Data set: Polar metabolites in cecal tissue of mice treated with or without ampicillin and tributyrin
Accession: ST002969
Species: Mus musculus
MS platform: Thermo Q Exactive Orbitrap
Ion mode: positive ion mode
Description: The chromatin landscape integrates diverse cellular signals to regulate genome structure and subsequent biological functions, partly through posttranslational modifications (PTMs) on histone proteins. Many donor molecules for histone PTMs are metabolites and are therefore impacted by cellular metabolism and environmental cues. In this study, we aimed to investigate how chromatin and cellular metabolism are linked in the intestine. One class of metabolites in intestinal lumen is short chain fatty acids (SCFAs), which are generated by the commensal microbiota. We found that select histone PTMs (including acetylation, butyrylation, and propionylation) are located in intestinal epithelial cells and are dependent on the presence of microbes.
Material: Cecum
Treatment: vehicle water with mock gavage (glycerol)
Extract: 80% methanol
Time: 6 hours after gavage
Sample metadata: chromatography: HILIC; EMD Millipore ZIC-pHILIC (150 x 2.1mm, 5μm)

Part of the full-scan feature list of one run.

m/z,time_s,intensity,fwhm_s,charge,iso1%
502.292,289,2.0e7,9,1,27
482.324,289,1.3e7,9,1,24
480.308,289,9.6e6,9,1,24
526.292,289,6.1e6,7,1,28
482.360,289,4.1e6,9,1,28
466.329,289,4.0e6,9,1,26
478.293,289,4.0e6,9,1,24
494.324,289,3.5e6,9,1,25
500.276,289,3.3e6,9,1,21
464.313,289,3.3e6,9,1,24
438.298,289,3.1e6,7,1,37
468.308,289,2.9e6,9,1,30
481.400,289,2.5e6,9,1,32
550.277,289,1.5e6,9,1,35
530.324,289,1.3e6,9,1,29
528.311,289,1.1e6,7,1,26
444.369,289,9.8e5,7,1,29
515.348,289,9.2e5,7,1,33
462.297,289,9.1e5,9,1,25
442.352,289,8.0e5,7,1,37
440.337,289,7.7e5,9,1,28
468.368,289,7.3e5,11,1,35
357.279,291,6.1e6,9,1,28
241.203,291,5.4e6,12,2,32
153.066,291,3.9e6,14,1,7
162.055,291,2.7e6,7,1,10
410.326,291,1.8e6,9,1,27
785.591,291,4.1e7,7,1,55
454.292,291,8.2e6,9,1,21
802.618,291,1.5e6,7,1,58
512.334,291,1.4e6,9,1,29
540.365,291,1.4e6,9,1,35
767.580,291,1.2e6,11,1,66
846.584,291,1.1e6,7,1,53
440.314,291,9.3e5,9,1,23
874.615,291,9.3e5,7,1,32
666.433,291,9.1e5,9,1,35
468.345,291,7.9e5,9,1,25
298.097,292,1.1e6,9,1,11
788.543,293,7.3e5,16,1,56
568.364,295,4.1e6,7,1,29
790.558,295,1.0e6,18,1,52
567.368,295,9.8e5,7,-,-
326.125,296,1.4e6,7,1,10
154.097,300,1.3e6,15,1,8
134.081,305,1.2e6,15,1,5
162.055,311,1.5e6,15,1,11
150.112,314,5.4e6,26,1,6
595.348,329,1.5e7,51,1,37
250.093,331,1.2e6,20,1,10
593.333,331,1.0e7,67,1,37
583.324,333,8.5e5,27,1,28
526.314,337,1.3e6,27,1,27
480.277,346,1.0e6,24,1,28
192.069,347,3.9e6,20,1,7
533.325,349,1.0e6,24,1,28
516.299,349,8.5e5,22,1,31
113.071,353,2.3e6,18,1,5
113.034,358,8.1e5,16,1,5
481.400,367,1.2e6,16,1,35
241.204,369,1.2e7,16,2,31
260.186,369,3.4e6,18,1,12
150.112,371,8.7e7,11,1,6
239.139,374,1.5e6,133,-,-
426.321,383,2.3e6,31,1,24
373.274,383,1.0e6,32,1,26
817.581,383,2.2e6,27,1,53
512.358,391,8.3e5,34,-,-
591.317,394,2.7e6,37,1,38
246.170,398,2.2e7,16,1,13
104.107,411,7.9e5,9,-,-
115.086,418,1.6e6,17,1,6
178.090,424,2.3e6,17,1,10
309.087,424,9.8e5,19,1,19
104.107,426,1.2e6,15,-,-
86.060,426,9.0e5,21,1,5
148.043,428,1.6e6,21,1,6
72.977,428,7.8e5,24,-,-
136.062,435,1.5e7,24,1,6
479.192,435,3.3e6,26,1,19
543.186,435,7.2e5,22,1,22
232.154,437,2.5e8,17,1,12
268.104,437,2.2e8,22,1,11
269.101,437,2.9e6,24,-,-
88.076,437,2.7e6,81,-,-
58.065,437,8.0e5,17,-,-
72.978,437,7.7e5,11,-,-
85.028,439,1.8e6,19,-,-
86.096,442,1.2e6,30,-,-
104.107,442,1.2e6,24,-,-
90.091,442,7.2e5,9,-,-
139.050,446,3.6e6,24,1,7
227.125,446,2.0e6,13,1,9
121.039,446,1.1e6,21,-,-
215.103,446,9.0e5,28,-,-
368.137,446,8.9e5,15,1,12
114.066,448,6.3e7,17,1,4
489.213,456,1.3e6,30,1,22
222.116,462,3.7e6,15,1,10
194.085,462,9.0e5,133,1,8
167.092,463,1.2e6,33,-,-
138.055,463,8.9e5,17,-,-
166.072,469,8.2e5,14,1,7
146.118,471,3.1e6,19,1,8
158.118,473,5.5e6,17,1,9
130.159,475,2.1e6,21,-,-
121.072,479,1.7e6,23,-,-
61.040,481,4.0e7,27,1,0
234.077,485,7.9e5,17,1,9
218.139,486,2.9e7,19,1,11
229.155,494,1.0e6,19,1,10
166.123,496,8.8e5,17,1,12
137.046,504,1.8e8,19,1,6
273.084,504,3.4e6,17,1,11
138.043,504,2.6e6,19,1,6
295.066,504,1.4e6,19,-,-
159.028,506,5.6e6,21,1,5
175.002,506,5.1e6,21,-,-
58.065,506,8.4e5,11,-,-
240.109,508,2.1e6,25,1,10
144.102,513,1.9e7,19,1,7
58.065,513,1.4e6,12,-,-
90.055,513,8.0e5,54,-,-
241.155,513,7.5e5,105,-,-
76.076,515,4.0e7,19,1,0
151.144,515,1.8e6,15,1,8
132.102,515,1.6e6,19,1,7
77.079,515,1.4e6,19,1,6
239.139,521,9.2e5,48,-,-
186.076,521,7.5e5,19,1,8
140.071,523,2.3e6,19,1,8
136.062,523,8.8e5,42,-,-
86.060,525,1.0e6,46,-,-
123.055,527,9.4e5,63,-,-
112.050,529,1.9e6,21,-,-
85.028,531,1.6e6,8,-,-
190.107,531,1.6e6,65,-,-
127.073,532,1.9e6,15,-,-
134.027,538,4.4e6,17,1,4
86.060,538,1.2e6,42,-,-
130.086,540,6.1e6,19,1,7
171.113,540,3.2e6,105,-,-
262.165,540,2.5e6,19,1,12
194.085,540,1.6e6,56,-,-
58.065,540,1.5e6,10,-,-
102.128,542,1.2e6,23,1,5
132.102,544,1.8e6,11,-,-
129.104,544,7.5e5,10,-,-
166.086,546,3.9e7,17,1,9
120.081,546,6.6e6,17,1,12
176.113,546,4.3e6,17,-,-
204.123,552,4.6e8,19,1,10
85.028,552,4.4e6,19,-,-
118.086,553,3.6e8,23,1,5
58.065,553,4.2e6,17,-,-
235.165,553,3.0e6,13,1,15
321.202,553,1.7e6,11,-,-
59.073,553,1.7e6,19,-,-
72.980,555,1.8e6,13,-,-
119.083,555,1.5e6,21,-,-
146.117,559,9.1e7,15,1,8
87.044,559,4.1e6,13,1,5
220.118,563,1.4e7,15,1,11
132.102,565,8.3e7,15,1,7
86.096,565,2.1e7,15,1,5
139.119,565,5.3e6,13,-,-
92.110,565,1.2e6,13,-,-
130.086,567,1.8e6,30,-,-
90.091,569,2.9e6,21,1,5
122.096,574,6.0e6,13,1,8
104.107,574,8.4e5,15,-,-
144.618,576,1.1e6,19,-,-
537.169,577,5.3e6,17,1,24
559.151,577,3.1e6,21,1,24
137.046,578,7.2e7,19,1,5
269.088,578,2.6e7,19,1,10
138.043,578,1.0e6,17,-,-
575.125,578,1.0e6,23,1,23
291.070,580,1.1e6,28,-,-
307.044,582,1.9e6,27,1,11
123.055,584,8.3e5,92,1,7
248.149,586,2.1e7,15,1,12
176.128,586,1.1e6,21,1,7
138.055,588,1.1e7,21,1,7
87.100,588,8.7e5,19,1,5
86.096,589,1.7e7,19,1,0
289.139,589,8.9e5,19,1,17
139.119,591,6.7e6,17,-,-
92.110,591,2.0e6,17,-,-
86.060,595,1.1e6,15,-,-
222.097,597,1.5e6,38,1,8
170.081,597,8.2e5,19,1,8
204.087,599,2.4e6,48,1,11
174.112,599,9.3e5,19,1,8
166.086,601,9.9e5,17,1,9
162.076,603,1.9e7,17,1,7
130.050,603,1.4e6,15,1,7
158.154,603,8.0e5,21,1,9
224.113,605,1.6e6,21,1,8
116.070,605,1.6e6,19,1,5
